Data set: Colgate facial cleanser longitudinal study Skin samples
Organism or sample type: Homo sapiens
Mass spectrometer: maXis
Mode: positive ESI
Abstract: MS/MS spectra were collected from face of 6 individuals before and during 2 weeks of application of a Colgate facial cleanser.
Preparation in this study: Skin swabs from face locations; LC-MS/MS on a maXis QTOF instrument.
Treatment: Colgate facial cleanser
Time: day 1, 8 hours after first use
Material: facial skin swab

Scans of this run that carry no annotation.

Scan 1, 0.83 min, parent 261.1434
'96.0513': 2.8
'132.1017': 16.3
'137.1359': 12.5
'165.0530': 15.0
'171.1133': 37.5
'175.0007': 9.3
'183.0863': 5.7
'197.1223': 14.6
'198.1156': 15.3
'199.1064': 10.6
'227.1660': 12.3
'238.9245': 3.4
'242.1564': 4.9
'243.1404': 22.7
'246.0314': 4.7
'261.1396': 100.0

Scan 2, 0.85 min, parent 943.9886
'205.0999': 11.3
'229.1337': 3.9
'261.0605': 5.3
'293.1909': 5.3
'311.1740': 6.1
'385.9913': 4.0
'395.2233': 7.5
'526.9096': 3.9
'534.2104': 5.1
'542.1258': 5.4
'559.1187': 3.8
'677.9709': 5.3
'804.0267': 3.8
'883.0618': 3.4
'923.0268': 3.9
'927.3245': 4.5
'938.9894': 3.5
'943.9965': 100.0

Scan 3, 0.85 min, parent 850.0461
'227.9265': 12.4
'254.9772': 5.4
'299.9307': 5.7
'320.9239': 5.5
'337.9400': 4.4
'430.9254': 4.3
'471.9587': 4.6
'523.9614': 7.0
'622.0526': 6.7
'657.9840': 4.2
'675.9788': 24.1
'676.9759': 4.6
'693.9934': 5.5
'695.9620': 5.5
'808.0051': 100.0
'809.0067': 17.6
'827.7856': 4.4
'850.0457': 32.9

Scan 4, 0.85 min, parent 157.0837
'95.9749': 10.4
'97.0661': 7.7
'110.0693': 2.7
'111.0820': 9.1
'125.0039': 4.9
'140.9631': 3.7
'157.0829': 100.0

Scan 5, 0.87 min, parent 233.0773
'203.0157': 11.2
'216.0621': 13.7
'229.9418': 11.5
'231.1759': 16.5
'233.0806': 100.0

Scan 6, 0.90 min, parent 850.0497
'164.0293': 4.7
'216.0754': 5.2
'216.9606': 4.3
'236.9645': 4.4
'260.9561': 4.2
'299.9279': 4.8
'359.9467': 10.1
'429.9724': 5.7
'431.9449': 4.2
'471.9520': 5.6
'543.9667': 6.1
'583.9629': 4.3
'635.9871': 4.3
'675.9740': 14.6
'807.9999': 100.0
'808.9892': 12.8
'810.0340': 4.5
'850.0441': 41.2

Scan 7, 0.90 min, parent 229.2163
'89.0559': 4.9
'96.0873': 20.8
'116.0690': 70.0
'118.0834': 23.3
'183.1124': 100.0
'184.1108': 9.9
'192.1758': 12.4
'193.0806': 12.4
'193.1112': 13.4
'199.9453': 11.0
'210.1675': 14.5
'211.1130': 30.4
'215.0206': 14.8
'229.2130': 72.5

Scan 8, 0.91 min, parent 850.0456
'225.0782': 4.7
'227.9249': 5.8
'299.9357': 5.3
'307.9857': 4.3
'319.1277': 4.3
'338.1010': 4.5
'471.9601': 5.3
'563.9573': 4.2
'564.9771': 4.3
'583.9814': 5.6
'675.9916': 18.4
'755.2250': 4.1
'808.0018': 100.0
'809.0092': 17.3
'809.9998': 4.4
'850.0492': 42.3

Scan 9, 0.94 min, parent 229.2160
'83.0823': 53.7
'89.0610': 100.0
'99.0794': 34.9
'103.0747': 35.8
'115.0753': 57.7
'118.0880': 88.6
'120.0122': 68.3
'142.0968': 45.5
'167.0696': 30.9
'167.1090': 51.2
'183.1062': 78.0
'187.9639': 33.3
'211.1062': 87.8
'225.0252': 40.6

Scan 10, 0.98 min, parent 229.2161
'75.0441': 13.0
'81.0712': 19.8
'105.0290': 23.1
'113.0748': 16.4
'116.0677': 13.7
'118.0845': 16.1
'135.0796': 14.0
'145.9576': 13.3
'159.9649': 13.3
'167.0632': 15.7
'173.0925': 12.0
'183.1153': 39.3
'193.0876': 14.7
'224.8967': 10.4
'229.2133': 100.0

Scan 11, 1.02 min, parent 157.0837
'97.9925': 8.6
'102.0938': 9.2
'109.0986': 12.0
'116.9684': 10.3
'157.0826': 100.0

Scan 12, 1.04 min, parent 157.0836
'156.0822': 14.1
'157.0826': 100.0
'157.4180': 4.4

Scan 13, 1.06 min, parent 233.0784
'100.9940': 15.3
'155.0688': 11.4
'163.1557': 10.0
'181.1199': 2.2
'188.1217': 9.8
'199.1001': 13.1
'205.0707': 13.3
'207.2128': 11.4
'215.1976': 23.1
'217.1015': 4.9
'217.1443': 10.4
'233.0759': 100.0

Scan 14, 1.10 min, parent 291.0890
'104.0722': 10.6
'117.9786': 12.5
'123.0467': 8.2
'139.0334': 12.5
'162.0560': 10.6
'175.1068': 6.3
'183.1165': 14.5
'187.0581': 8.0
'197.1877': 12.7
'205.0925': 19.4
'213.1619': 16.0
'229.2106': 8.4
'245.0700': 10.2
'246.9934': 16.8
'289.1006': 11.4
'289.1310': 11.2
'291.0879': 100.0

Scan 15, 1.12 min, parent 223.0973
'95.0850': 59.7
'109.1007': 100.0
'137.0933': 88.9
'139.9629': 66.7
'157.9722': 93.1
'159.9789': 52.8
'178.1082': 66.7
'199.0618': 61.1

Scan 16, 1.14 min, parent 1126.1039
'188.0694': 62.0
'189.0722': 22.8
'205.0971': 100.0
'206.1032': 11.9
'790.0182': 4.1
'922.0177': 33.7
'923.0181': 9.9

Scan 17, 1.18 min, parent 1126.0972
'188.0706': 23.8
'205.0971': 100.0
'206.1003': 9.2
'922.0028': 20.4

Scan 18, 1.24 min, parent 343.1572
'109.0995': 9.7
'132.1063': 18.4
'163.0765': 100.0
'164.0821': 17.9
'169.0850': 12.6
'181.0461': 9.4
'183.0956': 34.1
'269.1615': 11.4
'309.0333': 15.0
'309.2035': 8.5
'317.2142': 8.2
'319.2481': 13.8
'327.1850': 21.3
'327.2082': 15.3
'341.1274': 8.2

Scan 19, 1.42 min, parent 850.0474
'223.0881': 4.2
'227.9347': 6.1
'250.9040': 6.9
'299.9240': 5.5
'319.9371': 6.8
'321.9487': 5.3
'359.9433': 10.7
'383.8016': 4.3
'563.9760': 5.8
'615.3130': 5.4
'655.9798': 4.2
'675.9916': 11.2
'807.9963': 100.0
'809.0128': 16.8
'810.0256': 4.2
'850.0419': 29.5

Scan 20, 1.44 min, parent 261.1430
'86.0982': 7.8
'130.0487': 1.9
'132.1037': 20.1
'154.1652': 1.2
'169.1923': 6.2
'215.0325': 5.2
'227.0494': 5.3
'243.0293': 1.3
'243.1378': 4.4
'244.1167': 5.8
'261.1398': 100.0

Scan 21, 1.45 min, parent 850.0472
'154.9951': 5.0
'184.9995': 5.6
'197.9919': 4.6
'250.9146': 5.1
'258.0547': 4.5
'299.9317': 11.7
'320.9132': 5.3
'357.9566': 5.2
'452.9334': 4.8
'471.9842': 4.9
'543.9613': 7.1
'563.9889': 5.0
'655.9898': 12.3
'675.9789': 26.5
'808.0020': 100.0
'809.0043': 14.5
'810.0192': 5.9
'850.0550': 32.9

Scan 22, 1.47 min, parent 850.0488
'137.0595': 5.1
'299.9255': 7.7
'359.9886': 4.9
'389.9513': 4.8
'391.9462': 9.4
'431.9445': 7.4
'439.9865': 4.8
'451.9447': 7.3
'469.9710': 5.8
'544.9716': 8.5
'548.9406': 4.9
'563.9624': 10.1
'675.9926': 13.7
'695.9966': 9.3
'808.0042': 100.0
'808.9902': 23.7
'810.0038': 6.8
'850.0475': 49.4

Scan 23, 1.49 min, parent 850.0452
'245.9327': 7.3
'276.9730': 4.3
'319.9369': 4.7
'431.9540': 4.4
'543.9684': 7.3
'571.0472': 4.1
'614.1060': 4.2
'635.9584': 5.5
'655.9777': 6.8
'675.9889': 14.3
'677.9771': 4.4
'808.0010': 100.0
'809.0015': 26.0
'811.0042': 4.8
'850.0438': 47.8

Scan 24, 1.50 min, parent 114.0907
'113.0585': 16.1
'113.1080': 11.5
'113.9660': 13.2
'114.0533': 10.7
'114.0913': 100.0

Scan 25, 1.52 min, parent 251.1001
'111.0771': 100.0
'123.0426': 47.8
'125.0953': 78.3
'133.0978': 66.3
'209.0716': 58.7

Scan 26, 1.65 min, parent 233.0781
'95.0872': 12.6
'96.0841': 9.2
'107.0847': 10.4
'189.1249': 5.3
'203.1063': 5.3
'233.0758': 100.0

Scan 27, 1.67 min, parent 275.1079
'116.0362': 13.5
'125.0946': 19.5
'162.0386': 9.8
'184.0647': 6.2
'212.0728': 13.9
'216.7693': 6.9
'239.1259': 8.1
'243.1333': 9.8
'257.2523': 11.4
'259.1066': 7.9
'259.2647': 13.0
'273.1370': 12.7
'273.1676': 9.7
'275.1083': 100.0

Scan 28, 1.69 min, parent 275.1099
'85.0411': 18.2
'159.0895': 23.4
'160.0765': 5.7
'162.0396': 12.0
'188.0766': 19.8
'193.0457': 12.2
'199.0958': 9.2
'205.0976': 12.8
'211.1380': 9.0
'223.1431': 17.7
'241.0972': 6.8
'251.9637': 17.7
'257.1473': 5.2
'257.2484': 12.2
'259.1109': 23.9
'273.1692': 10.1
'275.1098': 100.0

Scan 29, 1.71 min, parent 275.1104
'99.0442': 16.7
'107.0504': 17.0
'113.0977': 20.4
'157.1181': 19.8
'158.0801': 17.3
'162.0343': 15.7
'165.0193': 22.3
'230.1336': 28.0
'232.0812': 17.0
'234.9911': 20.8
'239.1237': 18.9
'251.0912': 16.4
'257.2424': 22.0
'258.1259': 25.5
'258.1719': 17.0
'259.1011': 16.0
'273.2216': 22.6
'275.1115': 100.0

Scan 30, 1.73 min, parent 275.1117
'99.9880': 11.7
'125.0981': 18.7
'130.0641': 15.0
'159.0902': 16.3
'162.0377': 13.5
'204.1244': 10.4
'211.0631': 21.8
'217.1421': 19.6
'230.1405': 9.5
'239.0740': 17.2
'241.1375': 4.6
'243.1202': 13.8
'257.1450': 22.1
'275.1135': 100.0
